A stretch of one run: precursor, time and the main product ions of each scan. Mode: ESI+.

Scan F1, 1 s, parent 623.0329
peak_mz: [623.0318, 559.0220, 558.0175, 541.0074, 540.0063, 478.9891, 477.9868, 475.9940, 457.9846, 455.9882, 415.9719, 413.9738, 395.9646, 393.9695, 353.9574, 351.9550, 333.9427, 331.9528, 329.9602, 289.9392, 287.9474, 269.9379]
ab: [88, 5, 32, 12, 100, 6, 38, 20, 6, 23, 15, 13, 5, 21, 4, 9, 5, 12, 4, 5, 4, 4]

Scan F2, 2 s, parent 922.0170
peak_mz: [922.0054, 643.9940]
ab: [100, 5]

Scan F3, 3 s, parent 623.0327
peak_mz: [623.0317, 559.0194, 558.0186, 541.0095, 540.0052, 478.9866, 477.9899, 475.9937, 457.9827, 455.9869, 415.9706, 413.9733, 393.9692, 373.9638, 353.9539, 351.9620, 333.9482, 331.9525, 329.9513, 289.9432, 287.9494, 269.9390]
ab: [100, 5, 34, 13, 96, 5, 40, 22, 5, 18, 14, 11, 25, 4, 5, 6, 4, 9, 5, 6, 4, 5]

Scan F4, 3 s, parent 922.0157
peak_mz: [922.0140, 790.0224, 556.0374, 386.7898]
ab: [100, 5, 5, 6]

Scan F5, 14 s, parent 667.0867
peak_mz: [623.0331, 622.0286, 558.0199, 540.0085, 477.9962, 430.9125, 393.9669, 362.9295, 294.9389, 242.9323, 226.9501, 200.9507, 158.9607]
ab: [15, 100, 3, 10, 3, 5, 2, 9, 3, 2, 40, 2, 6]

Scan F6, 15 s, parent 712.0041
peak_mz: [644.0239, 634.8708, 498.8896, 498.8680, 446.8902, 437.1958, 430.9184, 378.8964, 378.8707, 363.9213, 362.9194, 362.8860, 310.9066, 305.9662, 305.9405, 294.9329, 242.9259, 237.9747, 227.9544, 226.9511, 174.9374, 158.9642]
ab: [3, 4, 4, 3, 4, 4, 15, 6, 4, 3, 18, 7, 4, 5, 3, 5, 36, 3, 6, 100, 9, 18]

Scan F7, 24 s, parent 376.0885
peak_mz: [246.0481, 245.0551, 244.0478, 226.0357, 162.0740, 148.0612, 136.0645, 135.0489]
ab: [11, 11, 100, 2, 7, 2, 4, 4]

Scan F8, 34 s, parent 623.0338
peak_mz: [623.0322, 559.0204, 558.0161, 541.0098, 540.0055, 478.9884, 477.9879, 475.9899, 457.9716, 455.9883, 415.9703, 413.9782, 395.9648, 393.9696, 353.9562, 351.9593, 333.9529, 331.9522, 290.9258, 289.9420, 287.9509, 204.9730]
ab: [92, 6, 31, 10, 100, 5, 39, 22, 6, 22, 14, 16, 5, 23, 7, 8, 5, 10, 5, 8, 5, 5]

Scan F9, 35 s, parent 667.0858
peak_mz: [623.0372, 622.0292, 621.9742, 621.8643, 540.0161, 475.9814, 455.9850, 373.9586, 331.2113, 304.0263]
ab: [26, 100, 20, 4, 5, 5, 4, 4, 4, 7]

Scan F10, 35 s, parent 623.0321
peak_mz: [623.0315, 558.0170, 541.0078, 540.0060, 477.9890, 475.9949, 457.9832, 455.9858, 415.9691, 413.9768, 393.9701, 373.9688, 371.9697, 353.9579, 351.9568, 333.9476, 331.9514, 311.9439, 289.9401, 287.9492, 269.9395, 125.9932]
ab: [92, 33, 14, 100, 38, 25, 8, 19, 14, 18, 22, 5, 5, 6, 10, 5, 14, 5, 9, 5, 5, 4]

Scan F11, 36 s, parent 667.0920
peak_mz: [624.0325, 623.0322, 622.0223, 621.8978, 559.0110, 540.0126, 539.9272, 477.9635, 304.0292, 303.9958]
ab: [8, 14, 100, 6, 5, 15, 6, 5, 6, 5]

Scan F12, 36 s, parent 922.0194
peak_mz: [922.0112, 790.0318, 789.9949, 693.4714, 677.9670, 644.0074, 334.0013, 267.0044]
ab: [100, 6, 5, 4, 5, 4, 4, 4]

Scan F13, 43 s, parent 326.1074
peak_mz: [251.0370, 233.0416, 228.0783, 220.0640, 216.0329, 215.0164, 207.0217, 205.0046, 199.0018, 196.9920, 195.0642, 194.0677, 184.9904, 180.9959, 176.0608, 152.0608, 149.9890, 148.0614, 129.0074, 121.1043, 107.0877, 97.0197]
ab: [10, 6, 5, 8, 6, 9, 7, 5, 6, 6, 19, 100, 6, 7, 7, 9, 7, 55, 5, 6, 5, 6]

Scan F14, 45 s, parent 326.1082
peak_mz: [251.0473, 244.1032, 233.0251, 207.0188, 196.9895, 195.9910, 195.0735, 194.0668, 192.0433, 188.0338, 162.1275, 162.0490, 153.0609, 150.1416, 148.0585, 137.0646]
ab: [5, 5, 6, 5, 12, 5, 15, 100, 5, 7, 5, 10, 8, 5, 39, 5]

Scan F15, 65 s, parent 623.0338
peak_mz: [623.0316, 558.0183, 541.0117, 540.0060, 477.9891, 475.9921, 457.9777, 455.9892, 415.9719, 413.9768, 395.9688, 393.9719, 353.9556, 351.9604, 333.9483, 331.9532, 329.9561, 291.9356, 289.9445, 287.9477, 269.9373, 125.9896]
ab: [81, 34, 12, 100, 37, 23, 6, 20, 13, 17, 5, 24, 5, 9, 5, 14, 5, 5, 8, 5, 5, 5]

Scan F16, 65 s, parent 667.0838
peak_mz: [623.0403, 622.0263, 621.9728, 558.0104, 539.9908, 505.9892, 288.0223, 199.9376]
ab: [16, 100, 35, 5, 7, 6, 5, 4]

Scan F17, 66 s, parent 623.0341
peak_mz: [623.0319, 559.0200, 558.0182, 541.0080, 540.0061, 478.9899, 477.9903, 475.9915, 457.9820, 455.9878, 415.9715, 413.9758, 395.9652, 393.9691, 391.9698, 351.9594, 331.9522, 291.9366, 290.9272, 289.9460, 287.9471, 125.9911]
ab: [92, 5, 39, 15, 100, 5, 42, 26, 6, 22, 15, 17, 5, 25, 5, 11, 12, 6, 5, 9, 4, 4]

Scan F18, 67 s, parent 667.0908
peak_mz: [624.0259, 623.0341, 622.9576, 622.0327, 621.8682, 582.0103, 558.0266, 548.0276, 540.0154, 511.0175, 505.0225, 499.2701, 477.9970, 424.1118, 288.9796, 288.0261, 220.9666]
ab: [6, 18, 7, 100, 6, 6, 6, 5, 11, 5, 5, 5, 6, 5, 6, 7, 5]

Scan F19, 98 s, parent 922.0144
peak_mz: [922.0197, 921.7886]
ab: [100, 4]

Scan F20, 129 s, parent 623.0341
peak_mz: [623.0330, 558.0172, 541.0073, 540.0036, 478.9891, 477.9891, 475.9943, 457.9739, 455.9850, 415.9728, 413.9761, 393.9712, 373.9644, 353.9496, 351.9592, 331.9508, 329.9559, 291.9388, 290.9288, 289.9416, 287.9489, 269.9336]
ab: [96, 35, 13, 100, 5, 46, 22, 7, 21, 16, 15, 24, 5, 5, 8, 11, 6, 5, 5, 7, 6, 5]

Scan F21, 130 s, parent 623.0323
peak_mz: [623.0329, 558.0178, 541.0080, 540.0056, 478.9875, 477.9890, 475.9921, 457.9821, 455.9853, 415.9729, 413.9739, 395.9667, 393.9679, 373.9643, 353.9537, 351.9604, 331.9537, 329.9552, 291.9380, 289.9435, 287.9474, 204.9727]
ab: [100, 29, 14, 100, 5, 37, 23, 6, 19, 14, 14, 6, 21, 5, 6, 7, 11, 6, 4, 9, 5, 5]

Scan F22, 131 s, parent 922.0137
peak_mz: [922.0087, 920.3409, 413.2862]
ab: [100, 4, 4]

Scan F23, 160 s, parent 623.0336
peak_mz: [623.0338, 559.0244, 558.0167, 541.0079, 540.0045, 478.9781, 477.9875, 475.9942, 457.9838, 455.9852, 415.9727, 413.9751, 393.9716, 391.9748, 353.9527, 352.9403, 351.9605, 333.9499, 331.9529, 289.9457, 287.9468, 269.9341]
ab: [95, 4, 32, 11, 100, 5, 39, 23, 7, 20, 12, 16, 25, 4, 6, 4, 10, 6, 12, 6, 7, 5]

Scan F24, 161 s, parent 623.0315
peak_mz: [623.0319, 558.0170, 541.0072, 540.0071, 478.9935, 477.9876, 475.9915, 457.9799, 455.9867, 415.9753, 413.9759, 395.9679, 393.9729, 353.9592, 351.9598, 333.9459, 331.9513, 329.9595, 291.9356, 289.9417, 287.9455, 269.9351]
ab: [90, 35, 11, 100, 6, 38, 23, 8, 16, 15, 15, 5, 21, 6, 11, 5, 11, 5, 5, 8, 5, 5]

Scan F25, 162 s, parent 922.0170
peak_mz: [922.0174, 644.0230, 622.0315, 435.9020, 302.0639, 301.0714, 156.0828]
ab: [100, 4, 4, 4, 7, 58, 4]

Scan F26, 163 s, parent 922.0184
peak_mz: [922.0242, 759.0671, 711.8994, 349.0263, 303.0787, 302.0576, 301.0652, 189.0765]
ab: [100, 4, 4, 5, 5, 5, 56, 5]

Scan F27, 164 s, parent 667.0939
peak_mz: [623.0209, 622.0393, 622.0008, 621.9504, 621.8726, 576.1014, 540.0186, 539.9703, 500.1197, 477.9987, 447.9638, 418.1142, 387.0255, 326.1476]
ab: [12, 100, 32, 10, 5, 5, 9, 5, 5, 10, 5, 5, 6, 5]

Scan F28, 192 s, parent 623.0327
peak_mz: [623.0327, 559.0180, 558.0147, 541.0056, 540.0056, 478.9870, 477.9867, 475.9939, 457.9868, 455.9879, 415.9726, 413.9775, 393.9695, 373.9647, 353.9519, 351.9614, 331.9561, 329.9605, 290.9305, 289.9442, 287.9470, 125.9902]
ab: [93, 5, 34, 10, 100, 6, 36, 22, 6, 21, 13, 15, 22, 5, 5, 8, 13, 5, 4, 7, 5, 4]

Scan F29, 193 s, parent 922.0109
peak_mz: [922.0081, 807.2548, 727.0554, 713.9788, 643.9677, 517.0505, 511.2025, 337.0650, 322.0373, 301.1403, 249.1082]
ab: [100, 5, 6, 5, 6, 5, 5, 5, 5, 6, 5]

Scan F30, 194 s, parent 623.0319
peak_mz: [623.0320, 558.0190, 541.0077, 540.0074, 477.9883, 475.9929, 457.9772, 455.9839, 415.9706, 413.9776, 395.9637, 393.9698, 353.9570, 351.9562, 333.9450, 331.9532, 311.9440, 291.9390, 289.9402, 287.9463, 204.9746, 125.9885]
ab: [95, 32, 13, 100, 44, 25, 7, 25, 14, 18, 5, 25, 6, 9, 5, 17, 6, 6, 7, 6, 5, 6]

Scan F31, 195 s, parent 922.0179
peak_mz: [697.5306, 600.1769, 561.0740, 363.0637]
ab: [99, 100, 97, 91]

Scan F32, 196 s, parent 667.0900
peak_mz: [623.0420, 622.0261, 540.0015, 475.9908, 469.1391, 421.2417, 397.0518, 388.0620, 372.0545, 341.2605, 337.0388, 270.0242, 210.1180, 193.0700]
ab: [13, 100, 12, 6, 5, 6, 6, 5, 5, 5, 5, 5, 5, 6]

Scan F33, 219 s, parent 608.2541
peak_mz: [572.2192, 554.2280, 365.2444, 347.2264, 311.2363, 293.2230, 283.2281, 256.2089, 255.2100, 253.2011, 213.1561, 201.1620, 199.1469, 175.1506, 173.1260, 161.1348, 159.1197, 149.1317, 149.0935, 147.1181, 145.1020, 126.0235]
ab: [3, 6, 7, 5, 14, 4, 3, 15, 100, 6, 4, 8, 4, 6, 4, 9, 9, 4, 4, 7, 8, 3]

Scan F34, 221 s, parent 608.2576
peak_mz: [573.2360, 490.2552, 365.2438, 337.2539, 311.2357, 293.2247, 283.2358, 256.2145, 255.2095, 255.1488, 254.2054, 253.1982, 215.1734, 201.1662, 185.1284, 173.1331, 163.1500, 161.1310, 159.1145, 147.1052, 143.0895, 126.0225]
ab: [5, 6, 7, 4, 18, 7, 10, 19, 100, 6, 4, 4, 4, 8, 5, 7, 4, 10, 5, 5, 5, 6]

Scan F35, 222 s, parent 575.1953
peak_mz: [307.0836, 301.0893, 300.0929, 299.0904, 299.0257, 241.0823, 240.0788, 237.0957, 192.1062, 191.1042, 130.9767]
ab: [3, 5, 13, 100, 4, 4, 30, 3, 5, 45, 29]

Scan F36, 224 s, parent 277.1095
peak_mz: [195.0741, 155.0936, 153.0444, 151.1108, 139.0558, 134.1037, 133.0999, 131.0880, 128.0749, 123.1143, 123.0848, 117.0730, 117.0555, 110.1056, 110.0851, 109.1004, 109.0647, 107.0845, 106.0738, 105.0685, 95.0848, 95.0467]
ab: [3, 2, 3, 7, 6, 3, 29, 7, 2, 10, 3, 3, 2, 11, 4, 100, 7, 48, 7, 54, 6, 6]

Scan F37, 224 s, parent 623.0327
peak_mz: [623.0327, 559.0159, 558.0142, 541.0106, 540.0059, 478.9807, 477.9881, 475.9888, 457.9864, 455.9863, 416.9577, 415.9715, 413.9755, 393.9699, 351.9599, 331.9543, 329.9596, 290.9228, 289.9471, 287.9454, 269.9365, 247.9293]
ab: [100, 5, 31, 13, 95, 6, 37, 25, 7, 22, 5, 14, 12, 24, 10, 13, 4, 4, 7, 5, 4, 4]

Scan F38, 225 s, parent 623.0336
peak_mz: [623.0333, 558.0168, 541.0087, 540.0069, 478.9703, 477.9903, 475.9943, 457.9831, 455.9869, 415.9720, 413.9766, 395.9668, 393.9697, 373.9613, 353.9545, 351.9594, 331.9549, 329.9528, 291.9410, 290.9284, 289.9418, 269.9365]
ab: [84, 38, 11, 100, 4, 40, 25, 9, 20, 14, 17, 5, 26, 5, 7, 10, 11, 4, 7, 6, 7, 6]

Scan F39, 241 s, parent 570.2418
peak_mz: [570.2424, 568.2134, 558.2504, 553.2405, 553.1876, 552.2379, 552.1984, 516.1934, 492.3382, 491.3372, 474.3293, 473.3135, 407.2606, 381.2838, 355.2697, 335.2392, 253.1945, 253.1593, 227.1311, 212.1426, 148.0002, 126.0214]
ab: [100, 6, 4, 6, 4, 15, 11, 4, 5, 34, 4, 4, 6, 4, 5, 9, 7, 7, 5, 4, 7, 4]

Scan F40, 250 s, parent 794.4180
peak_mz: [538.2826, 500.2096, 498.2870, 481.2812, 480.2753, 464.2690, 463.2690, 462.2654, 352.1565, 338.2548, 337.2513, 319.2416, 227.1429, 213.1629, 209.1331, 208.0637, 126.0207]
ab: [3, 4, 4, 5, 15, 9, 29, 100, 2, 7, 33, 8, 5, 2, 2, 4, 5]

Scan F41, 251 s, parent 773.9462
peak_mz: [517.3013, 516.2974, 500.2883, 499.2906, 498.2866, 482.2791, 481.2789, 480.2761, 464.2675, 463.2685, 462.2652, 338.2538, 337.2509, 319.2409]
ab: [3, 12, 3, 8, 30, 4, 13, 44, 9, 30, 100, 4, 16, 3]

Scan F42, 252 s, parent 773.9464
peak_mz: [517.3007, 516.2971, 500.2873, 499.2885, 498.2870, 482.2781, 481.2805, 480.2763, 464.2666, 463.2693, 462.2656, 338.2547, 337.2507, 319.2405]
ab: [3, 11, 3, 9, 28, 4, 13, 44, 9, 30, 100, 4, 16, 3]

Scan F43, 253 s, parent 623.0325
peak_mz: [623.0311, 559.0222, 558.0167, 541.0105, 540.0053, 478.9837, 477.9900, 475.9934, 457.9818, 455.9873, 415.9704, 413.9775, 395.9640, 393.9715, 373.9665, 353.9545, 351.9571, 331.9518, 290.9268, 289.9431, 287.9499, 269.9347]
ab: [100, 5, 32, 12, 99, 5, 38, 23, 7, 19, 14, 15, 4, 23, 4, 6, 9, 10, 4, 7, 4, 4]

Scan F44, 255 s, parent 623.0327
peak_mz: [623.0325, 558.0159, 541.0095, 540.0057, 478.9846, 477.9886, 475.9939, 457.9835, 455.9877, 415.9723, 413.9761, 395.9700, 393.9693, 373.9638, 353.9552, 351.9616, 331.9529, 291.9369, 290.9262, 289.9424, 287.9469, 269.9326]
ab: [99, 33, 13, 100, 5, 40, 24, 5, 20, 13, 13, 5, 24, 5, 5, 8, 12, 4, 4, 8, 5, 4]

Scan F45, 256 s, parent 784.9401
peak_mz: [540.2820, 539.2827, 538.2797, 522.2684, 521.2733, 520.2701, 517.2916, 516.2999, 502.2614, 499.2953, 498.2882, 484.2546, 482.2821, 481.2825, 480.2776, 464.2658, 463.2668, 462.2655, 413.2691, 395.2576, 338.2553, 337.2500]
ab: [11, 33, 100, 3, 6, 23, 3, 7, 9, 7, 21, 5, 5, 11, 38, 7, 23, 85, 9, 3, 4, 14]

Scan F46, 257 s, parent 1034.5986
peak_mz: [1032.6005, 1031.5933, 517.3003, 516.2974, 500.2891, 499.2899, 498.2868, 482.2781, 481.2801, 480.2760, 465.2701, 464.2673, 463.2690, 462.2651, 338.2551, 337.2512]
ab: [4, 6, 4, 13, 3, 10, 35, 5, 16, 51, 2, 10, 33, 100, 3, 12]

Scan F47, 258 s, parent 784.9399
peak_mz: [540.2835, 539.2822, 538.2806, 521.2709, 520.2708, 516.2988, 503.2606, 502.2575, 499.2878, 498.2890, 484.2551, 482.2748, 481.2754, 480.2760, 464.2712, 463.2705, 462.2682, 413.2641, 395.2519, 338.2477, 337.2490, 319.2391]
ab: [10, 31, 100, 6, 22, 6, 3, 13, 7, 20, 5, 4, 8, 34, 6, 29, 88, 9, 4, 4, 17, 3]

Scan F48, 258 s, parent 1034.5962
peak_mz: [1032.5945, 1031.5930, 517.3014, 516.2973, 500.2903, 499.2903, 498.2863, 482.2791, 481.2789, 480.2762, 464.2660, 463.2690, 462.2655, 338.2543, 337.2512]
ab: [3, 4, 4, 11, 3, 10, 32, 5, 16, 48, 10, 31, 100, 4, 13]

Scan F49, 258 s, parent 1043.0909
peak_mz: [1033.6017, 1032.5938, 1031.5864, 540.2833, 539.2825, 538.2810, 533.3270, 520.2722, 518.2910, 517.2966, 516.2972, 500.2859, 499.2955, 498.2876, 498.2005, 481.2788, 481.2340, 480.2771, 464.2729, 463.2727, 462.2619, 337.2484]
ab: [14, 19, 36, 11, 34, 100, 5, 7, 5, 8, 37, 7, 23, 70, 4, 16, 5, 59, 4, 9, 55, 6]

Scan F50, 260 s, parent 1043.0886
peak_mz: [1033.6014, 1032.6075, 1032.5403, 1031.5981, 540.2830, 539.2838, 539.2188, 538.2805, 520.2648, 517.2982, 516.2900, 499.2915, 498.2863, 498.2322, 482.2959, 481.2818, 480.2732, 464.2690, 463.2769, 463.2531, 462.2653, 337.2552]
ab: [8, 11, 8, 20, 15, 29, 5, 100, 8, 10, 35, 24, 64, 14, 5, 12, 48, 9, 10, 9, 59, 6]

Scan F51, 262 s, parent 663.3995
peak_mz: [663.3986, 622.0292, 584.4633, 583.4357, 567.4526, 567.4195, 566.4285, 565.4340, 547.4163, 545.4536, 545.4164, 544.4570, 544.3517, 543.4492, 543.3488, 525.4418, 355.2722, 337.2533, 165.0941, 148.0046, 127.0914, 126.0910]
ab: [24, 21, 13, 17, 9, 4, 34, 100, 7, 5, 5, 25, 6, 76, 5, 5, 5, 6, 6, 8, 7, 22]

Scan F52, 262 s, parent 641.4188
peak_mz: [563.4687, 562.4648, 561.4616, 545.4546, 544.4539, 543.4521, 526.4437, 525.4366, 508.4264, 507.4290, 143.1181, 127.0968, 126.0913, 98.0575]
ab: [8, 35, 100, 3, 16, 49, 2, 4, 2, 4, 10, 2, 36, 3]

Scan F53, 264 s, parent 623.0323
peak_mz: [623.0347, 558.0157, 541.0115, 540.0067, 504.4050, 477.9890, 475.9914, 457.9812, 455.9850, 424.3223, 423.3210, 415.9732, 413.9764, 393.9700, 373.9672, 353.9547, 351.9623, 333.9481, 331.9540, 289.9402, 269.9355, 204.9737]
ab: [96, 32, 13, 100, 8, 41, 22, 8, 21, 7, 23, 14, 13, 24, 5, 6, 7, 4, 12, 5, 6, 5]

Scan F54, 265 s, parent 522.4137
peak_mz: [522.4128, 520.2706, 503.2608, 502.2593, 395.2599, 394.2731, 383.3309, 255.2127, 215.1791, 161.1320, 157.0985, 150.0013, 149.0021, 148.0032, 147.0996, 145.1006, 104.0698]
ab: [12, 15, 3, 5, 3, 4, 2, 4, 2, 2, 3, 7, 4, 100, 2, 3, 3]

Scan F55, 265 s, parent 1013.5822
peak_mz: [538.2748, 521.2633, 520.2726, 516.2935, 500.2839, 499.2861, 498.2872, 482.2799, 482.2369, 481.2805, 480.2749, 464.2682, 463.2713, 462.2665, 338.2603, 337.2520, 319.2342, 126.0216]
ab: [2, 2, 18, 6, 2, 7, 20, 5, 3, 13, 37, 9, 27, 100, 3, 16, 2, 3]

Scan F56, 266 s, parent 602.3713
peak_mz: [524.4128, 523.4155, 523.2975, 522.4105, 522.3039, 505.4011, 505.3329, 504.4044, 383.3289, 366.3150, 365.3178, 309.2524, 281.2232, 255.2045, 253.1933, 253.1736, 227.1728, 199.1508, 161.1278, 147.1140, 109.0982, 104.0715]
ab: [6, 33, 3, 100, 4, 14, 3, 51, 4, 4, 23, 4, 4, 5, 3, 3, 5, 4, 4, 4, 4, 17]

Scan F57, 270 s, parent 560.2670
peak_mz: [560.2677, 558.2278, 542.2451, 524.2681, 484.2787, 460.4324, 460.4023, 355.0754, 337.2503, 315.0981, 311.2391, 255.2129, 255.1935, 253.1980, 208.0678, 199.0221, 172.1274, 161.1442, 147.1192, 126.0911, 109.0524, 107.0880]
ab: [100, 8, 5, 5, 5, 8, 8, 5, 5, 5, 7, 10, 8, 7, 5, 6, 5, 6, 5, 7, 5, 6]

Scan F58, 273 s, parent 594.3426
peak_mz: [497.3760, 496.3719, 476.3979, 475.3955, 474.3922, 367.3340, 283.2411, 257.2293, 229.1982, 217.1981, 215.1799, 203.1788, 199.0209, 189.1621, 163.1520, 161.1319, 159.1176, 149.1299, 148.0005, 147.1165, 142.9380, 135.1154]
ab: [15, 55, 6, 30, 100, 13, 4, 4, 3, 3, 4, 7, 7, 4, 4, 6, 4, 6, 3, 7, 5, 7]

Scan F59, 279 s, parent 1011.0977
peak_mz: [1001.6298, 1000.6077, 999.6038, 981.5919, 525.2791, 524.2845, 523.2862, 522.2859, 505.2819, 504.2767, 501.3053, 500.3019, 498.2874, 486.2617, 484.2859, 483.2948, 482.2918, 480.2696, 466.2839, 465.2840, 464.2801, 462.2630]
ab: [2, 5, 7, 2, 2, 10, 30, 100, 3, 10, 6, 17, 5, 3, 5, 13, 38, 2, 7, 32, 94, 6]

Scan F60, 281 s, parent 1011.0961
peak_mz: [1000.6141, 999.6069, 999.5229, 524.2831, 523.2898, 522.2846, 516.2933, 505.2852, 504.2721, 501.3062, 500.3001, 498.2886, 486.2729, 484.2888, 483.2939, 482.2917, 480.2760, 480.2307, 466.2856, 465.2849, 464.2817, 462.2675]
ab: [4, 9, 3, 9, 23, 85, 3, 4, 7, 4, 19, 7, 4, 4, 12, 46, 6, 2, 8, 29, 100, 3]

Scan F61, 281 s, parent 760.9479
peak_mz: [524.2822, 523.2894, 522.2847, 506.2834, 505.2845, 504.2748, 500.3082, 487.2691, 486.2632, 486.1823, 483.2883, 482.2920, 467.2863, 466.2768, 465.2842, 464.2810, 462.2672, 340.2701, 339.2688, 148.0038]
ab: [5, 15, 60, 3, 9, 30, 3, 9, 25, 3, 4, 14, 3, 9, 32, 100, 4, 3, 5, 3]

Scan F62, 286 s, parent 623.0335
peak_mz: [623.0317, 559.0291, 558.0175, 541.0087, 540.0062, 477.9890, 475.9943, 457.9825, 455.9890, 415.9744, 413.9760, 395.9626, 393.9695, 353.9571, 351.9601, 331.9536, 291.9338, 290.9261, 289.9417, 287.9462, 269.9317, 125.9911]
ab: [95, 5, 36, 12, 100, 40, 25, 5, 19, 14, 13, 5, 23, 5, 7, 13, 5, 4, 8, 4, 7, 5]

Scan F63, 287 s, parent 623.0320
peak_mz: [623.0327, 559.0212, 558.0180, 541.0095, 540.0067, 477.9903, 475.9928, 457.9823, 455.9869, 416.9575, 415.9702, 413.9766, 395.9585, 393.9685, 353.9548, 351.9580, 333.9441, 331.9531, 291.9392, 290.9302, 289.9438, 269.9378]
ab: [100, 4, 34, 12, 98, 35, 24, 5, 18, 4, 13, 13, 4, 21, 4, 9, 4, 12, 5, 4, 6, 4]

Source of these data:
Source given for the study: animalia
Mass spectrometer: maXis
Preparation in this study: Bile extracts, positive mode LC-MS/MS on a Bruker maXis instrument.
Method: positive mode LC-MS/MS, maXis
Material: bile
Dataset: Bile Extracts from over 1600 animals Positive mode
